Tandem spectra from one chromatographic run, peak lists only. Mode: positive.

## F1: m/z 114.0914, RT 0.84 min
        mz  abundance
  114.0540        124
  114.0689        100
  114.0917        999
  114.1106        154

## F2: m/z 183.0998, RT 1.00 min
        mz  abundance
   93.0728        333
  121.1015        224
  123.0820        203
  131.9683        203
  134.9730        224
  137.0634        174
  137.0960        224
  138.0607        203
  141.9590        413
  147.0789        217
  148.9785        224
  155.0751        253
  157.0754        138
  159.9736        174
  160.9780        145
  165.0564        224
  165.0931        362
  167.1173        261
  168.0479        145
  177.9777        181
  178.9830        166
  183.1022        999

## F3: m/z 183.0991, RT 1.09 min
        mz  abundance
   85.0677        319
   90.9501        205
   95.0870        262
   97.0251        205
  125.0639        262
  130.9630        246
  130.9903        254
  141.9551        328
  148.9705        221
  149.1309        221
  155.0892        229
  156.1426        180
  159.9722        205
  178.9822        180
  183.0987        999

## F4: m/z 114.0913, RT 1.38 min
        mz  abundance
  113.7542         67
  114.0914        999
  114.1169        165
  114.2071         39

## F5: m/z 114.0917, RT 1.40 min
        mz  abundance
  114.0502        170
  114.0908        999
  114.1345        103

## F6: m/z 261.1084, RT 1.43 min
        mz  abundance
   85.0973        250
  101.0743        215
  183.1361        138
  191.1451        224
  207.1669        164
  213.1864        215
  225.1284        258
  225.1523        190
  261.1090        999

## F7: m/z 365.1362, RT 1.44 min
        mz  abundance
  153.0972        135
  233.0800        122
  251.0982        109
  259.0976        147
  303.1284        109
  304.1139         70
  318.1783        122
  322.1408        115
  325.0389        109
  331.2148        135
  347.0866        115
  347.3204        147
  351.2246         83
  365.1362        999

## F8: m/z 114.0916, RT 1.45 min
        mz  abundance
   95.0892        153
  114.0929        999

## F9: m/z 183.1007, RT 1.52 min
        mz  abundance
  101.0563        200
  110.0506         50
  110.1091        216
  123.0374        200
  131.9725        283
  140.0447        233
  147.0785         92
  153.9607        233
  154.9160        142
  155.1094        166
  159.9677        682
  165.0810        200
  165.1250        125
  166.0938        208
  167.1168        275
  177.9840        258
  183.1047        999

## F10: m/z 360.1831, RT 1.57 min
        mz  abundance
  105.0203        276
  163.0771        999
  212.9539        207
  215.0690        207
  247.1158        267
  295.1786        181
  307.3521        181
  341.0027        250
  343.1574        190
  358.2610        112

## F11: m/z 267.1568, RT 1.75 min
        mz  abundance
  209.1265        336
  214.1035        126
  229.1232        193
  242.9666        185
  244.0637        185
  249.0575        160
  249.1644        185
  267.1561        999

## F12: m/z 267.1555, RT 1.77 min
        mz  abundance
  123.1170        186
  151.1150        212
  155.1044        161
  167.1065        229
  185.1059        195
  189.1267        245
  231.1382        169
  251.1927        203
  267.1572        999

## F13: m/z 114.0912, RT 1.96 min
        mz  abundance
   97.0626        145
  114.0920        999

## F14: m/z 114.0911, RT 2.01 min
        mz  abundance
  114.0920        999

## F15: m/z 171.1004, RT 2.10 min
        mz  abundance
  109.0980        219
  111.0788        317
  115.0747        276
  171.0983        999

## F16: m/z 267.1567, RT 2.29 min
        mz  abundance
  111.0831        193
  151.1078        187
  157.0652        187
  173.0907         90
  209.1150        155
  217.1242        239
  221.9842        187
  249.1424        161
  251.1551        200
  267.1584        999

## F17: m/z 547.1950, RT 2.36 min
        mz  abundance
  173.1354        228
  195.0696        166
  233.0734        185
  235.0974        173
  261.1117        148
  277.0318        105
  307.1432        105
  321.1625        130
  325.0321        142
  337.0661        173
  337.1071        999
  338.0833        154
  339.0680        191
  341.0842        191
  361.0374        130
  435.1159        166
  452.1154        136
  472.3360        111
  492.8088        111
  514.0545        136
  518.2804         92
  529.8922        142

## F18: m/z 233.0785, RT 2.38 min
        mz  abundance
   85.0716        172
  101.0604        120
  176.1353        167
  196.1417         96
  200.1391         48
  214.0831        124
  233.0777        999

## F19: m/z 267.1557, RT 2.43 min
        mz  abundance
   95.0853        274
  123.0817        242
  183.1739         97
  205.0827        153
  232.9310        129
  239.1080        129
  245.0384        193
  249.1140        177
  250.0642        234
  250.9436        193
  251.1929        242
  267.1554        999

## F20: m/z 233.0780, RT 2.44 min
        mz  abundance
  101.8889        115
  101.9251         81
  134.0697         85
  167.0603         77
  170.0699        128
  173.0776         81
  197.1135        107
  213.9287        115
  218.1525         81
  233.0800        999

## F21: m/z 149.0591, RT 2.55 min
        mz  abundance
  107.0507        242
  149.0589        999

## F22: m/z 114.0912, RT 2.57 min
        mz  abundance
  113.5885         57
  114.0389        163
  114.0907        999
  114.2538        101
  114.2687         75

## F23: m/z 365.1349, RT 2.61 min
        mz  abundance
   84.0735        153
  114.0941        131
  119.0869        120
  181.0802        131
  183.1010         65
  239.0894        136
  249.1076        109
  251.1296         98
  271.0970        131
  345.1042         93
  349.2453        240
  356.1718        147
  357.0180         55
  363.1740        104
  365.1354        999

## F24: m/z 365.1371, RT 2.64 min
        mz  abundance
   98.0657        183
  131.0885        235
  143.1036        248
  183.0711        222
  195.0606        163
  220.1035        157
  223.0888        170
  225.7799        104
  243.1586        131
  261.2169        209
  282.1556         91
  283.2472         85
  287.0100        163
  291.1409        137
  295.0309         78
  297.0732        144
  346.0589         85
  363.1925        104
  365.1381        999

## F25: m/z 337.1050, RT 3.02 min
        mz  abundance
   89.0627        157
   94.9803         48
  170.9485        105
  210.1150        125
  230.9863        125
  231.0499         77
  233.0733         85
  262.1221        133
  265.1130         89
  279.1529        109
  281.1194         77
  283.1198         52
  289.1496         60
  321.1114        125
  335.1361         81
  335.1653         52
  335.2090         89
  337.1052        999

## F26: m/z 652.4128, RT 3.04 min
        mz  abundance
   89.0607        152
  133.0886        142
  259.1382        107
  265.0121        107
  273.0440        101
  277.1862        172
  310.0698        152
  331.2242        132
  335.2158        137
  337.1042        999
  338.1092        309
  365.0919        142
  395.1697        122
  421.0716        112
  455.9703        142
  476.5671        183
  485.2403        122
  524.9819        162
  554.9991        142
  609.0491        107
  635.3456        152
  652.4087        426

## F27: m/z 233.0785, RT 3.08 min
        mz  abundance
  188.0685         35
  198.0512        132
  198.9407         66
  199.0193        137
  213.0470        127
  217.1453         96
  233.0782        999

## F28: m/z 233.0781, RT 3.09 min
        mz  abundance
  101.0585         86
  194.0557        145
  199.1292         99
  209.0519        145
  215.0577         63
  221.8509         68
  233.0788        999

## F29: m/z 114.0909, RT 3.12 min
        mz  abundance
   97.0666        130
  114.0912        999

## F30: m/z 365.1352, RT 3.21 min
        mz  abundance
  175.1484        227
  234.0785        154
  251.1331        200
  264.1322        209
  266.1135        245
  277.1178        236
  281.0536        209
  305.1325        173
  317.2272        327
  325.1899        118
  326.1674        254
  345.0788        263
  347.1351        209
  349.2011        154
  365.1356        999

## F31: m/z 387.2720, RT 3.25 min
        mz  abundance
   83.0142         49
  178.0959         49
  178.1164        109
  185.0791         48
  195.7989         42
  205.1317        999
  205.1636         49
  206.1352        227
  206.1909         53
  220.9381         37
  223.1378         51
  224.1406         65
  227.1141         55
  229.0359         33
  231.0657         53
  233.1105         30
  325.1540         37
  335.1006         44
  341.2752         42
  375.1429         32
  385.2230         48
  385.2504         44

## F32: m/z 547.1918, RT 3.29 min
        mz  abundance
  167.2001        121
  178.1213        212
  221.0900        280
  247.0919        129
  253.0946        220
  265.0760        136
  267.1563        212
  287.0660        144
  337.1031        999
  337.2124        144
  338.0724        242
  338.1110        189
  339.0654        144
  339.1424        144
  385.0252        159
  387.9930        166
  407.0706        166
  410.6625        182
  443.0753         98
  514.9506         76
  521.0014        197
  545.2277        144

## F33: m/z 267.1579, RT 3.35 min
        mz  abundance
  106.0801         54
  164.9870        261
  192.0217        342
  214.9902        189
  249.1548        144
  249.2051        216
  267.1546        999

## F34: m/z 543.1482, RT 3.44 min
        mz  abundance
  150.0719        129
  233.0783        210
  234.0817        172
  234.2707        124
  237.1140        115
  285.1619        139
  333.0650        999
  333.1062        139
  334.0634        158
  334.1684        134
  335.0172        134
  335.0463        134
  337.0652        120
  337.1017        301
  378.0340        124
  399.1805        158
  409.1171        134
  453.2171        129
  460.1498        172
  507.4971        205
  509.1494        139
  513.2874        139

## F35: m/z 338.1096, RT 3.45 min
        mz  abundance
  101.0645        652
  156.0114        571
  241.1142        326
  285.0509        489
  298.0843        652
  305.0736        530
  312.0841        387
  321.1341        510
  326.0527        550
  336.1664        346
  338.1116        999

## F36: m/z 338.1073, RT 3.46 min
        mz  abundance
  208.2085         62
  238.8706        270
  286.1068        229
  295.0859         94
  319.1804        354
  321.1616        187
  336.2201        208
  338.1096        999

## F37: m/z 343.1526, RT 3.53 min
        mz  abundance
  153.1296         40
  157.0855        133
  163.0762        999
  165.0770        173
  167.0608        146
  183.0962        133
  205.0148        166
  216.1106        127
  221.0984        146
  279.1110         87
  311.2160        100

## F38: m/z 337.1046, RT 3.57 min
        mz  abundance
  195.0971        116
  197.1134        102
  203.0201         78
  215.0164         99
  233.0768        109
  241.0951        116
  292.9076         58
  293.1428         92
  301.0099         75
  302.0543         95
  321.0905         68
  334.0293         31
  335.1440         58
  335.1695         82
  335.3008         82
  337.1048        999

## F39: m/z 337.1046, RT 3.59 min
        mz  abundance
  195.0945         67
  227.0600         23
  271.1629         41
  295.0728         67
  301.9438         57
  317.1172        121
  321.1194         90
  335.1791         36
  335.2209         39
  337.1052        999

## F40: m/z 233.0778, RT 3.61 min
        mz  abundance
  181.0822        147
  215.0255        139
  233.0798        999

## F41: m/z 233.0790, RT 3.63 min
        mz  abundance
  149.9399         68
  153.0652         41
  188.0685        102
  194.0804         55
  199.1542        102
  202.0651         58
  217.0655         89
  233.0786        999

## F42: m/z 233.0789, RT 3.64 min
        mz  abundance
  149.8692         98
  213.1023        207
  233.0796        999

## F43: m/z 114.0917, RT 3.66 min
        mz  abundance
  107.7378        149
  114.0913        999

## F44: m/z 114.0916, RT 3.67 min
        mz  abundance
  114.0924        999

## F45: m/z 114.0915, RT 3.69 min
        mz  abundance
   96.0821        203
  114.0916        999

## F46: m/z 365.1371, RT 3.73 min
        mz  abundance
  173.1533        184
  199.0668        154
  252.0170        198
  270.9689        279
  333.1706        110
  349.2078        169
  365.1365        999

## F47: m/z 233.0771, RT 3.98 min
        mz  abundance
  101.0604        114
  124.9892         90
  125.0672        104
  141.0672        123
  170.1064        104
  185.9661        128
  215.1306        109
  233.0784        999

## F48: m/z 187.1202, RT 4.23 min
        mz  abundance
  125.0982        182
  147.9275        173
  163.9883        200
  187.1216        999

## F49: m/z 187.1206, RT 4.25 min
        mz  abundance
  128.0312        119
  154.0600        112
  187.1211        999

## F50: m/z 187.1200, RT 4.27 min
        mz  abundance
  116.9538        191
  142.0884        177
  150.9805        255
  163.0206        128
  164.1184        290
  165.1277        184
  168.9472        220
  169.0841        220
  181.1231        156
  187.1235        999

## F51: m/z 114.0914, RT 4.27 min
        mz  abundance
  114.0607        174
  114.0916        999
  114.1154        168

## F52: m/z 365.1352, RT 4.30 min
        mz  abundance
  117.0897        179
  151.0957        191
  181.0885        173
  202.0739        191
  233.0803        202
  293.0854        121
  301.0623        127
  304.2323        156
  307.2723        133
  312.1403        104
  323.0747        127
  349.2571        196
  365.1380        999

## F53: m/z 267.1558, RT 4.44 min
        mz  abundance
  125.0625        138
  158.0749        193
  215.9985        131
  232.2261         41
  234.1542        165
  249.1640        152
  267.1549        999

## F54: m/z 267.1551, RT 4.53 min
        mz  abundance
   93.0688        142
  177.0511        205
  193.9446        189
  208.0796        189
  230.0677        165
  233.9900        165
  249.1456        212
  251.1930        157
  253.0080        165
  254.1020        212
  259.0656        244
  267.1576        999

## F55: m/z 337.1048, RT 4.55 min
        mz  abundance
  155.1792         88
  173.1538         88
  175.1353         67
  181.0805         64
  195.1392         73
  223.0896         70
  249.0987        100
  267.1185         73
  272.0230         52
  281.1639         49
  303.0837         46
  318.9999         49
  319.1920         43
  335.1957         43
  337.1049        999

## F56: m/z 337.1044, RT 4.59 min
        mz  abundance
  189.1542         82
  237.1565         56
  291.1448         53
  303.8742         77
  320.2882         91
  337.1056        999

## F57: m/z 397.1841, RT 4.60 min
        mz  abundance
  215.0226        185
  226.9522        152
  269.0030        179
  277.0583        232
  282.1030        172
  311.8343        106
  342.2363        119
  359.0762        139
  397.1858        999

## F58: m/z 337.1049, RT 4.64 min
        mz  abundance
  121.0772         71
  169.0818         76
  179.0626         91
  211.1010        103
  252.9128         73
  278.0400         35
  292.2026         59
  303.0416         62
  309.8185         59
  320.9016         41
  321.1407         50
  326.1924         71
  335.1843        103
  335.2207         65
  337.1042        999

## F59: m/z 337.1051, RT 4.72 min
        mz  abundance
   83.0214         90
  153.1736         19
  173.1352         87
  201.0359         55
  201.0557         84
  207.0724         67
  232.0716         96
  252.9634         55
  283.1337         55
  295.1683         64
  300.1192         64
  303.0277         77
  313.0658         39
  319.0882         84
  319.1238         87
  335.1404         80
  335.1769         90
  335.2754         58
  335.3045         84
  337.1039        999

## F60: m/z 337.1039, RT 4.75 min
        mz  abundance
  120.9873         83
  177.0907         98
  179.0626         52
  211.1009         95
  237.1871         80
  304.1901         70
  319.0402         92
  321.0549         74
  335.1368         61
  335.1878         46
  337.1051        999

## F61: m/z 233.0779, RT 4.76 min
        mz  abundance
  105.0362        103
  133.0886         83
  159.0800         67
  167.9514         50
  233.0777        999

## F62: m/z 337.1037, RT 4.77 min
        mz  abundance
  137.0952        137
  137.1418        119
  165.0912        106
  205.1160        150
  225.1096        119
  238.9469         88
  314.1367        110
  334.3776         44
  335.1719        110
  337.1053        999

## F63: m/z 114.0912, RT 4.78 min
        mz  abundance
   92.5007         40
  114.0908        999

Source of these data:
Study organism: Homo sapiens
MS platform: maXis
Study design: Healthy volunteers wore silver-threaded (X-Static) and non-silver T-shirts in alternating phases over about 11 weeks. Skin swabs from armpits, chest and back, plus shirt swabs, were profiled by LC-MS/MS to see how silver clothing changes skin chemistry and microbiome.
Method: reverse phase C18, positive ESI, Maxis Impact II
Time: Week 11
Material: shirt swab
Title: Lululemon clothes study
MassIVE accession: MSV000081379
